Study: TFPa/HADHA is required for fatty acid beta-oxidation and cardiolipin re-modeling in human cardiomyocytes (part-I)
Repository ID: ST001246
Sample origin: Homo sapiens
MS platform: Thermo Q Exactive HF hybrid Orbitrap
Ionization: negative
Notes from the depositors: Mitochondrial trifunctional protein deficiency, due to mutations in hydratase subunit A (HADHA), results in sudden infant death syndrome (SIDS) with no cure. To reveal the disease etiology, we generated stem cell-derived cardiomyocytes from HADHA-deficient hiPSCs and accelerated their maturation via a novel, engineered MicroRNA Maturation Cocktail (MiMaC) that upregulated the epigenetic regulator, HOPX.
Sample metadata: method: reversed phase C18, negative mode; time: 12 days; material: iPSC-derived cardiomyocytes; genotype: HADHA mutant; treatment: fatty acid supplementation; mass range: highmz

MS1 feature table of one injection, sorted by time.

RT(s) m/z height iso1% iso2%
550 1661.991 3.7e4 87 68
550 1575.927 3.7e4 - -
550 1656.968 3.7e4 - -
550 1707.998 3.4e4 - -
550 1693.972 2.4e4 - -
550 1572.958 2.1e4 - -
550 1637.950 3.3e4 - -
550 1666.006 3.3e4 - -
550 1589.986 2.9e4 - -
550 1480.811 2.2e4 - -
550 1566.999 2.3e4 - -
550 1676.907 2.1e4 86 68
551 1644.959 3.6e4 - -
551 1572.000 2.7e4 - -
551 1586.989 1.0e5 - -
551 1523.993 5.5e4 - -
551 1389.982 2.8e4 87 41
551 1723.977 2.2e4 - -
551 1614.991 2.1e4 - -
551 1601.935 1.8e4 - -
552 1642.005 6.6e4 - -
552 1565.002 5.2e4 75 -
552 1588.995 5.0e4 - -
552 1666.023 4.6e4 80 50
552 1578.006 4.5e4 - -
552 1645.953 3.6e4 - -
552 1653.001 3.2e4 58 -
552 1606.996 3.0e4 - -
552 1661.002 2.7e4 - -
552 1480.247 2.1e4 - -
552 1486.031 2.0e4 - -
552 1611.026 1.9e4 - -
552 1570.000 5.0e4 86 -
552 1437.992 1.9e4 - -
552 1613.009 1.9e4 - -
552 1587.992 8.9e4 - -
552 1524.994 4.9e4 - -
552 1602.936 2.0e4 - -
552 1646.954 3.0e4 - -
552 1606.000 2.9e4 - -
552 1668.994 2.2e4 75 62
553 1417.000 3.0e4 46 -
554 1528.027 1.2e5 97 -
554 1415.999 3.8e4 - -
555 1442.014 7.7e4 87 43
557 1464.003 3.9e4 68 -
557 1462.021 2.9e4 93 -
558 1468.031 4.7e4 84 43
562 1505.929 1.8e4 - -
562 1399.963 4.6e4 - -
562 1532.062 3.7e4 104 -
562 1565.935 3.0e4 82 86
562 1409.013 2.5e4 - -
562 1377.981 1.3e5 - -
562 1483.937 1.1e5 90 71
562 1379.989 7.0e4 - -
562 1488.967 4.1e4 90 44
562 1404.201 2.0e4 84 -
562 1541.890 1.9e4 83 95
563 1403.793 2.1e4 - -
564 1507.972 1.1e5 93 -
564 1378.985 1.1e5 - -
564 1486.935 4.0e4 63 -
564 1529.952 3.6e4 - -
564 1400.967 4.1e4 - -
564 1590.996 3.7e4 - -
564 1568.912 3.5e4 79 59
564 1380.991 2.2e4 - -
564 1675.956 1.7e4 - -
564 1447.962 6.6e4 93 -
564 1473.976 5.8e4 - -
564 1494.970 4.7e4 56 -
564 1592.961 4.0e4 - -
564 1575.972 3.6e4 - -
564 1530.958 3.5e4 - -
564 1583.974 2.5e4 87 -
564 1614.951 1.9e4 - -
564 1610.992 1.9e4 - -
565 1513.958 3.0e4 - -
566 1493.967 5.4e4 - -
566 1616.009 4.4e4 76 -
566 1576.975 3.3e4 - -
566 1657.981 2.0e4 87 -
566 1509.959 1.2e5 - -
566 1533.997 1.1e5 96 -
566 1512.956 6.3e4 - -
566 1474.981 5.3e4 - -
566 1545.999 5.2e4 100 -
566 1642.023 4.9e4 94 -
566 1519.984 4.7e4 90 45
566 1554.004 4.4e4 - -
566 1514.985 4.2e4 78 58
566 1589.994 4.1e4 - -
566 1617.978 4.1e4 113 91
566 1542.005 4.0e4 52 -
566 1593.942 3.5e4 122 -
566 1620.953 3.4e4 107 72
566 1555.988 3.4e4 84 86
566 1636.005 3.4e4 75 58
566 1581.998 3.2e4 - -
566 1591.974 3.0e4 - -
566 1628.002 2.9e4 113 -
566 1528.991 2.9e4 - -
566 1583.995 2.8e4 - -
566 1601.986 2.7e4 112 -
566 1456.244 2.6e4 82 37
566 1531.956 2.5e4 85 -
566 1609.984 2.3e4 - -
566 1611.978 2.0e4 96 81
566 1455.812 1.9e4 98 -
566 1467.960 1.8e4 - -
566 1430.223 1.8e4 91 -
566 1499.993 6.5e4 89 -
566 1645.997 2.5e4 - -
567 1562.990 1.2e5 75 41
567 1562.009 8.3e4 - -
567 1541.002 5.4e4 - -
567 1555.006 3.8e4 - -
567 1583.001 2.8e4 - -
567 1548.006 2.6e4 - -
567 1644.013 2.3e4 121 -
567 1558.967 2.2e4 - -
567 1578.934 1.9e4 - -
567 1457.204 1.8e4 - -
567 1586.035 4.0e4 - -
568 1587.039 3.0e4 66 -
571 1508.061 9.8e4 84 44
571 1530.045 3.2e4 - -
571 1589.010 2.7e4 - -
572 1531.048 3.2e4 - -
573 1418.015 3.0e4 77 38
584 1406.012 3.8e4 86 36
585 1454.011 9.6e4 79 -
586 1506.041 2.5e4 87 -
587 1484.059 6.5e4 93 48
587 1480.028 5.6e4 90 -
604 1262.036 1.8e4 - -
604 1409.032 2.0e4 - -
605 1460.060 2.4e4 87 40
605 1408.027 2.1e4 - -
613 1212.021 6.7e4 86 43
615 1238.035 6.0e4 95 45
623 1264.051 2.4e4 96 58
631 1240.051 9.0e4 88 44
631 1266.066 5.0e4 88 49
631 1215.040 3.4e4 - -
631 1486.161 1.9e4 111 -
633 1214.037 3.7e4 - -
638 1293.088 1.9e4 - -
642 1676.224 2.0e4 63 23
643 1675.221 1.8e4 - -
645 1216.052 8.4e4 89 -
646 1218.057 3.8e4 - -
651 1242.067 4.2e4 93 46
654 1268.083 4.3e4 96 -
655 1556.235 3.6e4 36 13
655 1270.088 1.9e4 - -
656 1555.231 6.6e4 - -
656 1554.227 5.3e4 - -
665 1218.068 7.4e4 86 45
665 1244.082 2.4e4 90 47
678 1622.291 4.9e4 114 68
685 1205.889 3.4e4 - -
685 1336.999 2.0e4 104 70
685 1222.914 8.7e4 99 62
685 1330.094 3.4e4 51 -
685 1373.141 2.6e4 - -
685 1294.952 2.5e4 98 71
685 1250.938 2.0e4 - -
692 1298.130 2.5e4 100 47
693 1324.144 1.9e4 93 47
707 1225.001 2.3e4 - -
708 1223.997 2.2e4 - -
708 1498.213 2.2e4 105 58
708 1472.196 4.3e4 99 52
708 1446.180 2.3e4 - -
709 1447.184 1.9e4 - -
715 1310.033 2.6e4 - -
715 1300.005 3.7e4 99 67
715 1311.034 2.6e4 - -
716 1537.289 2.0e4 109 59
718 1470.181 7.9e4 100 55
718 1496.203 4.5e4 119 60
718 1284.883 2.5e4 - -
718 1458.294 2.4e4 - -
718 1221.982 1.8e4 79 -
719 1457.291 3.9e4 - -
720 1456.288 3.5e4 - -
720 1442.275 2.4e4 94 67
721 1297.951 3.4e4 - -
721 1548.228 2.0e4 79 -
723 1236.106 9.5e4 88 42
723 1282.877 4.3e4 - -
723 1212.063 3.8e4 97 80
723 1297.965 3.3e4 - -
723 1252.905 3.3e4 108 -
723 1298.996 2.7e4 72 39
723 1499.219 2.5e4 - -
723 1516.643 2.0e4 - -
723 1222.090 3.5e4 114 42
